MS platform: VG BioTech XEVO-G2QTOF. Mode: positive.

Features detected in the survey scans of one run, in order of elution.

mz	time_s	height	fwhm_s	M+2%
609.358	286	2.9e2	1	-
457.204	286	5.3e2	1	-
112.018	287	5.3e2	3	-
453.268	287	3.1e2	1	-
447.310	287	4.0e2	2	-
592.291	287	3.5e2	2	-
569.234	287	3.1e2	0	-
169.977	287	3.2e2	2	-
608.275	287	3.5e2	1	-
579.387	287	3.0e2	2	-
325.111	287	4.4e2	2	-
197.119	287	3.2e2	1	-
610.289	288	3.5e2	1	-
125.096	288	3.0e2	2	-
325.117	288	3.0e2	1	-
471.271	288	4.0e2	3	-
459.306	288	3.5e2	3	-
453.265	288	3.7e2	1	-
625.291	288	3.5e2	1	-
299.159	288	2.9e2	1	-
741.443	288	3.7e2	1	-
439.189	288	3.1e2	1	-
441.295	289	3.8e2	2	-
128.953	289	3.9e2	0	-
125.095	290	3.9e2	1	-
569.242	290	4.9e2	4	-
606.260	290	5.7e2	1	-
186.959	290	3.0e2	1	-
171.146	290	3.2e2	1	-
186.956	291	3.7e2	5	-
112.017	291	5.1e2	2	-
128.949	291	4.5e2	2	-
207.160	291	5.2e2	3	-
441.295	291	3.5e2	1	-
191.143	291	5.1e2	2	-
569.250	291	2.9e2	1	-
504.291	292	3.4e2	1	-
158.955	292	3.2e2	1	-
119.084	292	3.3e2	3	-
175.148	292	5.4e2	3	-
